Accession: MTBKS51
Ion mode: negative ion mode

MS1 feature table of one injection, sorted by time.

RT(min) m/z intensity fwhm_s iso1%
5.78 368.111 1.0e1 3 -
5.79 745.290 2.4e1 5 -
5.79 765.278 1.4e1 4 -
5.80 478.074 2.0e1 5 -
5.80 183.014 1.7e1 4 -
5.80 577.320 5.9e0 4 -
5.80 127.872 5.1e0 4 -
5.81 777.289 1.4e1 4 -
5.81 117.924 1.1e1 7 -
5.82 103.920 1.2e1 10 -
5.83 708.088 1.0e1 4 -
5.83 206.974 1.8e1 8 -
5.83 824.296 4.1e0 2 -
5.84 757.224 1.5e1 4 -
5.84 190.922 8.6e0 6 -
5.84 559.272 5.1e0 4 -
5.85 523.335 2.7e1 6 -
5.85 125.869 1.0e1 4 -
5.86 522.336 1.5e1 3 -
5.86 521.065 9.1e0 5 -
5.87 546.088 1.7e1 6 -
5.87 178.976 1.2e1 7 -
5.88 162.981 1.3e1 5 -
5.88 165.907 5.1e0 4 -
5.89 114.936 4.1e0 5 -
5.89 547.118 5.1e0 5 -
5.90 102.949 2.3e1 12 -
5.90 134.872 4.1e0 3 -
5.91 183.012 1.6e1 4 -
5.91 451.215 1.2e1 5 -
5.91 118.994 1.0e1 3 -
5.91 619.318 9.1e0 6 -
5.92 851.322 4.0e1 3 -
5.92 520.305 2.0e1 4 -
5.92 506.114 1.5e1 4 -
5.92 125.874 1.3e1 4 -
5.93 521.321 4.9e1 3 -
5.93 592.179 2.4e1 3 -
5.94 835.330 4.9e1 6 48
5.96 548.047 2.8e1 5 -
5.97 571.032 4.1e1 8 -
5.97 496.079 3.2e1 4 38
5.97 1024.144 2.9e1 4 -
5.97 1035.179 1.7e1 4 -
5.97 431.115 1.5e1 2 -
5.97 1314.453 1.3e1 4 -
5.97 372.033 1.0e1 5 -
5.97 100.933 9.1e0 9 -
5.98 518.076 3.8e1 9 26
5.98 572.045 3.3e1 6 -
5.98 591.008 3.1e1 5 -
5.98 611.976 2.9e1 5 -
5.98 1104.095 2.1e1 3 -
5.98 995.186 2.1e1 5 -
5.98 1110.349 1.9e1 6 -
5.98 573.264 1.8e1 6 -
5.98 549.032 1.7e1 9 -
5.98 1019.163 1.5e1 4 -
5.98 663.972 1.0e1 6 -
5.99 290.981 4.3e1 4 -
5.99 1094.359 4.2e1 5 -
5.99 626.988 3.4e1 5 53
5.99 226.879 3.3e1 4 -
5.99 115.922 3.3e1 9 -
5.99 508.090 3.2e1 6 -
5.99 521.017 2.6e1 4 -
5.99 1014.289 2.1e1 4 -
5.99 179.884 1.9e1 7 -
5.99 598.038 1.4e1 5 -
5.99 1053.075 1.2e1 3 -
5.99 134.894 7.1e0 9 -
6.00 875.270 4.8e1 5 -
6.00 926.158 4.3e1 5 40
6.00 1094.383 4.3e1 6 -
6.00 984.258 4.2e1 6 -
6.00 1454.286 4.0e1 4 -
6.00 600.976 3.7e1 5 -
6.00 462.096 3.6e1 3 -
6.00 626.981 3.4e1 5 53
6.00 1456.303 3.4e1 3 -
6.00 613.967 3.1e1 3 -
6.00 521.022 3.1e1 6 -
6.00 1499.230 3.0e1 3 -
6.00 1312.459 2.7e1 5 -
6.00 259.013 2.5e1 6 -
6.00 1122.362 2.5e1 5 66
6.00 1430.317 2.3e1 6 -
6.00 523.011 2.3e1 3 -
6.00 477.484 2.1e1 5 -
6.00 986.283 2.0e1 6 -
6.00 1017.121 1.9e1 3 -
6.00 1051.120 1.8e1 2 -
6.00 210.899 1.6e1 9 -
6.00 168.884 1.5e1 5 -
6.00 1452.302 1.3e1 4 -
6.00 324.844 1.2e1 5 -
6.00 532.031 4.5e1 6 -
6.00 602.961 3.3e1 3 -
6.00 1500.256 2.6e1 4 108
6.00 1468.282 2.0e1 3 -
6.00 479.608 1.2e1 5 -
6.01 152.893 3.3e1 9 -
6.01 565.002 2.6e1 4 -
6.01 985.243 2.2e1 5 -
6.01 1044.111 2.2e1 5 91
6.01 530.019 2.1e1 5 -
6.01 545.068 1.7e1 3 -
6.01 1298.451 1.2e1 4 -
6.02 444.097 4.9e1 7 -
6.02 691.946 2.8e1 5 -
6.02 115.918 2.6e1 7 -
6.02 603.978 1.9e1 4 -
6.02 1018.145 1.4e1 5 -
6.02 973.244 1.1e1 4 -
6.03 336.035 3.3e1 7 -
6.03 226.875 3.2e1 4 -
6.03 353.105 2.0e1 4 -
6.03 1047.127 1.1e1 4 -
6.04 1022.137 5.0e1 5 -
6.04 481.116 4.7e1 8 -
6.04 573.028 4.4e1 7 -
6.04 971.197 3.6e1 5 -
6.05 879.167 1.7e1 6 -
6.05 521.321 1.5e1 4 -
6.05 579.012 1.4e1 4 -
6.05 464.100 9.1e0 3 -
6.06 691.957 2.5e1 5 -
6.06 879.151 1.6e1 5 -
6.06 341.101 1.5e1 6 -
6.06 523.334 8.1e0 4 -
6.07 353.098 2.3e1 4 -
6.07 102.948 1.9e1 5 -
6.08 690.083 1.9e1 10 -
6.09 591.016 5.1e1 5 -
6.09 183.016 1.6e1 4 -
6.11 853.345 1.0e1 4 -
6.11 572.223 1.0e1 3 -
6.11 161.042 6.8e0 5 -
6.11 431.125 1.2e1 3 -
6.12 145.927 1.4e1 7 -
6.13 172.869 9.1e0 6 -
6.14 521.331 3.4e1 9 -
6.14 593.185 1.7e1 6 -
6.14 561.318 1.4e1 6 -
6.14 100.933 1.2e1 4 -
6.14 127.868 1.0e1 6 -
6.14 168.840 5.1e0 6 -
6.15 619.337 7.9e0 4 -
6.15 565.313 6.1e0 6 -
6.16 125.877 1.7e1 5 -
6.16 521.319 3.1e1 8 -
6.16 178.976 1.3e1 8 -
6.16 805.325 7.1e0 3 -
6.16 823.350 5.1e0 8 -
6.18 491.149 4.1e0 5 -
6.19 822.306 2.0e1 8 -
6.20 592.170 4.6e1 12 -
6.20 603.336 6.0e0 5 -
6.21 183.018 1.6e1 3 -
6.21 118.990 4.1e0 4 -
6.22 103.918 9.1e0 4 -
6.22 190.877 5.1e0 5 -
6.23 134.985 1.4e1 11 -
6.23 117.928 1.3e1 4 -
6.23 607.359 1.3e1 4 -
6.24 631.224 6.1e0 5 -
6.24 791.285 5.1e0 4 -
6.24 123.903 5.1e0 5 -
6.26 522.333 9.1e0 6 -
6.28 206.971 2.0e1 7 -
6.30 612.114 1.4e1 4 -
6.30 114.933 5.1e0 5 -
6.31 146.932 1.2e1 6 -
6.32 592.162 3.4e1 4 -
6.33 372.034 8.1e0 6 -
6.33 102.948 2.2e1 18 -
6.33 174.876 1.0e1 9 -
6.33 545.296 5.1e0 5 -
6.35 438.026 2.0e1 7 -
6.35 763.276 6.1e0 5 -
6.36 162.981 1.7e1 10 -
6.37 179.105 2.4e1 6 -
6.37 438.021 2.3e1 5 -
6.37 493.099 1.8e1 5 -
6.37 439.021 1.1e1 6 -
6.37 133.009 7.3e0 10 -
6.38 146.941 1.2e1 5 -
6.38 125.926 4.1e0 10 -
6.38 637.150 4.1e0 5 -
6.39 476.109 4.5e1 4 -
6.39 521.328 2.0e1 7 -
6.39 477.096 1.5e1 5 -
6.39 218.869 1.1e1 6 -
6.39 123.900 5.1e0 5 -
6.39 881.333 3.0e0 5 -
6.40 641.104 1.1e1 2 -
6.40 520.314 9.1e0 5 -
6.41 677.111 1.1e1 5 -
6.42 605.340 1.9e1 3 -
6.42 101.944 6.1e0 5 -
6.43 691.245 9.1e0 6 -
6.44 100.931 1.1e1 5 -
6.44 577.306 8.1e0 4 -
6.44 695.138 3.0e0 4 -
6.44 127.873 8.1e0 3 -
6.44 134.895 6.8e0 5 -
6.44 217.855 6.6e0 3 -
6.45 103.916 1.1e1 4 -
6.45 764.293 3.0e0 6 -
6.46 183.010 1.6e1 4 -
6.46 218.868 9.1e0 3 -
6.46 705.326 4.1e0 5 -
6.46 663.320 3.0e0 4 -
6.48 623.188 2.6e1 4 -
6.48 206.967 1.9e1 9 -
6.48 645.327 5.1e0 4 -
6.49 145.927 1.4e1 14 -
6.50 678.126 7.1e0 5 -
6.51 478.107 4.1e1 6 -
6.51 125.875 2.1e1 11 -
6.51 606.352 8.1e0 3 -
6.53 476.108 1.9e1 4 -
6.53 743.302 5.1e0 5 -
6.54 135.908 4.1e0 9 -
6.55 133.008 6.6e0 5 -
6.55 229.024 5.1e0 6 -
6.55 623.190 1.7e1 4 -
6.55 127.870 1.1e1 4 -
6.55 175.867 5.1e0 3 -
6.56 479.110 1.4e1 5 -
6.56 218.867 8.1e0 4 -
6.56 134.894 7.1e0 5 -
6.56 235.926 3.0e0 5 -
6.57 115.917 2.9e1 7 -
6.59 607.144 4.2e1 2 -
6.59 476.102 2.0e1 10 -
6.60 101.939 5.8e0 5 -
6.61 118.926 5.1e0 3 -
6.61 235.926 3.0e0 5 -
6.62 215.864 5.1e0 5 -
6.62 141.865 4.1e0 4 -
6.63 134.991 9.1e0 5 -
6.63 165.906 5.1e0 5 -
6.63 225.104 5.1e0 5 -
6.64 103.921 1.7e1 8 -
6.64 178.977 1.2e1 15 -
6.65 471.188 9.1e0 8 -
6.66 137.007 4.2e1 11 -
6.66 125.872 1.8e1 9 -
6.66 677.146 1.1e1 5 -
6.66 544.310 4.1e0 4 -
6.66 587.307 9.1e0 4 -
6.66 621.349 3.0e0 5 -
6.67 490.118 1.3e1 4 -
6.67 100.934 1.2e1 7 -
6.68 490.132 1.3e1 7 -
6.68 169.893 6.1e0 4 -
6.68 217.866 5.6e0 3 -
6.69 608.159 9.1e0 3 -
6.69 174.879 8.3e0 6 -
6.69 101.937 7.4e0 4 -
6.70 506.104 3.6e1 3 -
6.71 218.866 1.2e1 3 -
6.71 176.840 4.1e0 5 -
6.71 535.071 2.3e1 4 -
6.71 117.925 1.5e1 4 -
6.71 133.006 4.8e0 5 -
6.72 445.135 2.0e1 5 -
6.72 146.940 1.6e1 5 -
6.72 606.336 5.1e0 4 -
6.72 197.808 5.1e0 10 -
6.72 125.932 4.1e0 3 -
6.72 562.320 4.1e0 8 -
6.73 115.917 1.4e1 4 -
6.73 183.009 1.3e1 4 -
6.73 352.854 5.1e0 3 -
6.74 534.054 2.2e1 6 -
6.74 112.985 6.1e0 8 -
6.75 114.936 1.1e1 11 -
6.75 619.317 7.1e0 6 -
6.75 623.211 4.1e0 5 -
6.77 603.336 2.2e1 5 -
6.77 190.927 9.1e0 4 -
6.77 134.901 8.8e0 4 -
6.78 446.130 2.7e1 10 -
6.78 134.986 1.3e1 13 -
6.78 135.905 9.0e0 3 -
6.79 445.129 3.8e1 4 -
6.79 178.973 1.2e1 7 -
6.80 183.017 1.2e1 4 -
6.80 122.889 5.1e0 5 -
6.81 207.839 8.0e0 6 -
6.82 125.873 2.1e1 8 -
6.82 100.930 1.7e1 9 -
6.82 174.866 8.1e0 6 -
6.83 445.136 2.5e1 4 -
6.84 603.330 1.7e1 2 -
6.84 748.213 3.0e0 4 -
6.86 206.970 2.0e1 6 -
6.86 479.248 1.8e1 4 -
6.86 117.931 1.7e1 7 -
6.87 114.942 9.3e0 3 -
6.88 103.920 1.5e1 11 -
6.88 125.870 2.2e1 3 -
6.88 118.992 6.9e0 4 -
6.89 490.076 7.1e0 4 -
6.90 493.090 7.1e0 5 -
6.90 172.827 4.1e0 6 -
6.92 118.996 7.1e0 6 -
6.93 492.107 1.1e1 4 -
6.93 144.920 1.0e1 6 -
6.93 117.926 1.5e1 10 -
6.93 123.909 6.1e0 5 -
6.94 134.889 1.0e1 4 -
6.95 146.934 1.2e1 5 -
6.95 146.881 3.0e0 7 -
6.96 197.808 8.1e0 8 -
6.96 168.834 5.0e0 4 -
6.96 143.868 3.0e0 4 -
6.97 127.869 1.5e1 6 -
6.97 161.868 1.0e1 3 -
6.97 112.985 6.1e0 5 -
6.98 183.013 1.6e1 14 -
6.98 456.131 5.1e0 3 -
7.00 134.989 1.5e1 3 -
7.00 118.991 9.1e0 3 -
7.00 162.977 7.1e0 3 -
7.01 115.922 2.4e1 6 -
7.01 207.834 9.1e0 6 -
7.01 623.324 7.0e0 5 -
7.02 161.863 7.1e0 4 -
7.02 129.868 5.1e0 4 -
7.03 603.320 1.1e1 5 -
7.04 206.970 2.0e1 7 -
7.04 162.985 1.6e1 6 -
7.04 178.981 1.2e1 4 -
7.06 112.990 6.1e0 5 -
7.07 127.870 1.6e1 6 -
7.07 134.987 1.1e1 7 -
7.09 134.895 1.2e1 8 -
7.10 101.939 6.1e0 2 -
7.11 135.900 9.1e0 11 -
7.12 103.921 1.4e1 7 -
7.12 207.832 9.8e0 3 -
7.13 125.875 2.6e1 8 -
7.14 492.089 1.5e1 6 -
7.15 137.008 4.4e1 38 -
7.15 146.938 1.7e1 4 -
7.15 218.868 1.3e1 5 -
7.15 145.932 1.4e1 10 -
7.16 123.900 6.1e0 3 -
7.18 125.930 1.0e1 2 -
7.18 122.898 6.1e0 9 -
7.18 215.131 3.0e0 3 -
7.19 187.847 6.0e0 8 -
7.19 161.914 4.1e0 5 -
7.19 182.862 3.0e0 4 -
7.20 163.861 5.1e0 8 -
7.20 165.896 5.1e0 3 -
7.22 492.111 1.2e1 4 -
7.22 613.244 5.9e0 4 -
7.23 118.991 7.1e0 6 -
7.23 195.811 5.1e0 6 -
7.24 603.310 4.1e0 4 -
7.25 100.931 2.2e1 31 -
7.25 134.986 1.6e1 4 -
7.26 117.928 1.6e1 17 -
7.26 103.922 1.1e1 5 -
7.26 174.878 1.2e1 5 -
7.26 207.833 6.1e0 5 -
7.26 125.927 6.1e0 5 -
7.28 115.919 2.8e1 27 -
7.29 100.926 1.0e1 6 -
7.29 492.090 9.1e0 7 -
7.30 206.970 2.8e1 6 -
7.30 112.987 1.0e1 3 -
7.30 229.020 5.1e0 4 -
7.31 102.947 2.8e1 23 -
7.31 605.316 7.1e0 3 -
7.32 103.918 1.6e1 5 -
7.32 190.917 8.6e0 3 -
7.33 125.873 2.0e1 5 -
7.34 137.006 4.4e1 6 -
7.34 157.866 7.5e0 4 -
7.34 179.847 4.1e0 5 -
7.34 172.827 4.1e0 8 -
7.35 145.926 1.0e1 11 -
7.35 207.838 8.1e0 5 -
7.37 183.013 2.0e1 5 -
7.37 458.148 1.9e1 4 -
7.37 162.976 1.3e1 8 -
7.37 173.870 8.1e0 4 -
7.37 118.991 8.1e0 4 -
7.37 493.125 3.0e0 5 -
7.38 476.095 2.0e1 7 -
7.38 218.859 9.6e0 4 -
7.39 190.922 8.1e0 3 -
7.40 172.833 8.8e0 4 -
7.40 144.931 8.1e0 4 -
7.41 123.902 1.0e1 5 -
